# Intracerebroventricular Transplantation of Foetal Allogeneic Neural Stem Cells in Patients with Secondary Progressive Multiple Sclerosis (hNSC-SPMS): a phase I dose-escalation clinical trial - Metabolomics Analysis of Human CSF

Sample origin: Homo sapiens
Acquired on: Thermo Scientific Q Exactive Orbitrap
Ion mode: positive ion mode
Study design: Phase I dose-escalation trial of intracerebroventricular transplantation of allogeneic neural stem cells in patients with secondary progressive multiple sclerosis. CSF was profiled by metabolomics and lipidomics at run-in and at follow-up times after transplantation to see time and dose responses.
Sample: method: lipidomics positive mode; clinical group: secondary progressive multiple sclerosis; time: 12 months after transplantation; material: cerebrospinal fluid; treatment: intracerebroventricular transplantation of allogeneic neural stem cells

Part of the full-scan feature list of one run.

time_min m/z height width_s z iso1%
2.51 716.2280 1.5e5 8 - -
2.51 447.3465 1.4e5 8 1 24
2.51 505.1052 1.2e5 9 1 38
2.51 596.2235 1.1e5 9 1 57
2.51 589.1210 8.1e4 6 - -
2.51 319.2994 5.1e4 6 - -
2.51 412.0937 3.3e4 24 - -
2.54 475.0030 2.5e5 6 1 48
2.54 429.2399 1.9e5 9 - -
2.54 491.0346 1.4e5 5 - -
2.54 651.1015 1.3e5 6 1 51
2.54 507.0662 1.3e5 6 - -
2.54 891.2765 9.7e4 4 - -
2.54 850.2500 9.6e4 5 - -
2.54 581.1021 9.5e4 9 - -
2.54 892.2770 9.3e4 4 - -
2.54 851.2502 9.2e4 4 - -
2.54 579.1959 6.7e4 6 - -
2.54 700.2509 5.0e4 6 - -
2.54 492.4044 5.0e4 10 - -
2.54 639.1613 4.0e4 6 - -
2.54 313.1435 2.3e4 133 - -
2.56 685.1861 2.2e5 6 1 71
2.56 730.2446 1.5e5 6 1 73
2.56 651.1446 7.8e4 4 - -
2.56 436.3418 7.5e4 9 - -
2.56 261.1483 7.4e4 8 - -
2.56 495.2694 4.3e4 8 - -
2.56 840.1555 3.3e4 6 1 85
2.56 190.0498 3.2e4 8 - -
2.56 203.0934 2.4e4 19 - -
2.58 693.1382 2.0e5 5 1 38
2.58 695.0952 6.3e4 6 - -
2.58 259.1903 5.0e4 8 - -
2.58 673.1133 4.6e4 5 - -
2.58 177.1023 2.2e4 25 - -
2.62 262.9817 4.5e4 61 - -
2.62 389.0153 3.3e4 44 - -
2.62 508.1902 3.3e4 10 - -
2.62 154.0975 2.0e4 38 - -
2.64 688.1605 1.9e5 9 1 56
2.64 729.1867 4.2e4 5 - -
2.64 521.1834 3.2e4 34 - -
2.64 392.1085 2.3e4 13 - -
2.66 321.3153 1.3e5 8 - -
2.66 669.1538 6.8e4 7 1 66
2.66 312.3260 4.6e4 10 - -
2.66 647.1651 4.5e4 8 - -
2.69 368.4250 4.6e4 12 - -
2.69 441.2971 2.7e4 9 - -
2.69 396.3949 2.5e4 8 - -
2.71 419.3155 1.3e5 10 1 28
2.71 781.1888 8.5e4 8 1 78
2.71 780.1899 5.7e4 9 - -
2.71 185.1286 2.0e4 18 - -
2.71 468.3898 1.7e4 43 - -
2.71 128.1072 1.7e4 23 - -
2.71 154.1200 1.7e4 9 - -
2.71 477.3687 1.7e4 8 - -
2.71 208.1334 1.4e4 5 - -
2.73 632.1925 9.2e4 35 1 33
2.73 519.3437 1.8e4 38 - -
2.73 206.1752 1.7e4 13 - -
2.75 473.2648 4.9e4 62 1 34
2.75 614.1640 2.9e4 18 - -
2.75 155.1179 1.9e4 17 - -
2.77 366.3733 9.9e4 13 1 26
2.77 745.1541 3.7e4 14 - -
2.77 433.3314 3.6e4 10 - -
2.77 746.1525 3.3e4 10 - -
2.77 803.2064 2.7e4 8 - -
2.77 598.1998 1.9e4 16 - -
2.77 355.2876 1.5e4 12 - -
2.82 716.2290 1.5e5 7 1 60
2.82 891.2776 1.5e5 7 1 86
2.82 850.2509 1.3e5 7 1 74
2.82 757.2556 7.2e4 7 - -
2.82 758.2563 5.9e4 5 - -
2.82 671.2456 1.9e4 21 - -
2.84 953.2244 2.9e4 8 1 65
2.84 912.1970 2.9e4 9 1 87
2.84 340.3577 2.8e4 10 - -
2.84 434.1390 1.5e4 13 - -
2.84 271.0487 1.3e4 13 - -
2.86 447.3470 1.4e5 10 1 32
2.86 505.4000 3.7e4 8 - -
2.86 469.3290 2.8e4 8 - -
2.88 459.2853 1.6e4 23 - -
2.90 685.1850 2.9e4 5 - -
2.90 579.1050 1.7e4 5 - -
2.93 721.5068 1.9e5 7 1 52
2.93 179.0765 8.1e4 57 - -
2.93 750.5584 6.5e4 7 1 47
2.93 680.4805 3.0e4 8 - -
2.95 325.0232 4.1e4 54 - -
2.95 163.0635 3.2e4 43 - -
2.95 665.4607 2.1e4 7 - -
2.95 369.0673 1.9e4 33 - -
2.95 197.1286 1.5e4 21 - -
2.95 187.0829 1.5e4 13 - -
2.97 142.0350 8.1e4 52 - -
2.97 263.1343 6.2e4 46 - -
2.97 198.9891 2.7e4 50 - -
2.97 202.0562 2.3e4 30 - -
2.97 237.0647 1.6e4 42 - -
2.97 168.1132 1.3e4 20 - -
2.99 326.0937 1.1e5 37 - -
2.99 241.0857 1.0e5 92 - -
2.99 319.0554 9.4e4 42 - -
2.99 185.0858 5.4e4 50 - -
2.99 223.1211 4.4e4 47 - -
2.99 394.3462 3.7e4 8 - -
2.99 284.0466 3.5e4 42 - -
2.99 328.0908 2.8e4 34 - -
2.99 782.5691 2.6e4 7 - -
2.99 222.0051 2.2e4 38 - -
2.99 307.0124 2.1e4 18 - -
2.99 261.0307 2.0e4 22 - -
2.99 242.1237 1.8e4 20 - -
2.99 171.1129 1.6e4 26 - -
3.01 206.0276 2.4e4 39 - -
3.01 265.1751 1.4e4 21 - -
3.03 184.0569 4.1e4 46 - -
3.03 341.0013 2.6e4 44 - -
3.03 227.1060 2.2e4 47 - -
3.03 363.0989 2.0e4 27 - -
3.03 157.0973 1.6e4 38 - -
3.03 379.1306 1.5e4 12 - -
3.06 303.0777 1.3e5 37 1 27
3.06 760.5848 8.4e4 7 - -
3.06 301.0449 7.7e4 34 - -
3.06 367.0703 6.7e4 56 1 35
3.06 221.0872 5.1e4 62 - -
3.06 303.1139 4.5e4 31 - -
3.06 195.0542 4.2e4 51 - -
3.06 180.9784 3.0e4 57 - -
3.06 186.0857 2.7e4 30 - -
3.06 140.9858 2.5e4 55 - -
3.06 175.9854 2.1e4 37 - -
3.06 183.0480 1.7e4 21 - -
3.06 284.0831 1.7e4 16 - -
3.06 326.0243 1.4e4 12 - -
3.06 266.1712 1.4e4 10 - -
3.08 361.1022 1.4e5 37 - -
3.08 342.0713 6.7e4 35 1 23
3.08 540.5354 5.6e4 7 - -
3.08 177.0799 4.9e4 46 - -
3.08 322.9900 4.5e4 47 - -
3.08 277.0082 3.3e4 35 - -
3.08 327.0951 3.3e4 50 - -
3.08 285.0665 3.1e4 31 - -
3.08 139.9880 2.8e4 60 - -
3.08 348.0988 2.3e4 35 - -
3.08 187.0565 2.1e4 38 - -
3.08 219.1442 2.0e4 42 - -
3.08 228.0828 1.9e4 33 - -
3.08 348.1237 1.8e4 35 - -
3.08 321.0533 1.8e4 29 - -
3.08 227.0563 1.6e4 29 - -
3.08 217.0750 1.5e4 16 - -
3.10 199.9990 1.1e5 178 - -
3.10 158.0127 9.4e4 64 - -
3.10 241.0360 5.7e4 50 - -
3.10 300.0243 3.0e4 39 - -
3.10 162.0666 2.9e4 43 - -
3.10 282.0136 2.8e4 38 - -
3.10 240.9865 2.6e4 40 - -
3.10 280.1513 1.9e4 31 - -
3.12 260.1171 2.2e5 55 - -
3.12 220.0946 6.4e4 44 - -
3.12 161.0408 2.9e4 51 - -
3.12 200.0959 2.6e4 42 - -
3.12 160.0168 2.5e4 55 - -
3.12 377.0796 2.3e4 27 - -
3.12 200.0344 2.0e4 42 - -
3.14 177.0435 2.1e5 51 - -
3.14 201.0973 4.8e4 46 - -
3.14 218.0324 4.0e4 51 - -
3.14 258.9977 3.6e4 34 - -
3.14 362.1041 3.0e4 44 - -
3.14 199.0392 2.9e4 56 - -
3.14 202.1289 2.8e4 47 - -
3.14 319.0917 2.4e4 31 - -
3.14 201.1084 2.1e4 44 - -
3.14 331.2840 1.8e4 12 - -
3.14 344.1042 1.6e4 25 - -
3.16 199.0011 6.7e4 174 - -
3.16 222.1242 3.3e4 60 - -
3.16 205.0671 2.6e4 46 - -
3.16 183.0117 2.6e4 47 - -
3.16 279.1118 1.9e4 37 - -
3.19 721.5068 2.7e5 8 1 50
3.19 750.5582 1.1e5 8 1 48
3.19 347.1215 7.8e4 37 - -
3.19 317.0223 2.2e4 30 - -
3.19 244.0607 2.2e4 42 - -
3.19 224.0979 2.0e4 40 - -
3.19 177.0184 1.9e4 38 - -
3.19 221.0447 1.9e4 31 - -
3.19 610.1841 1.8e4 33 - -
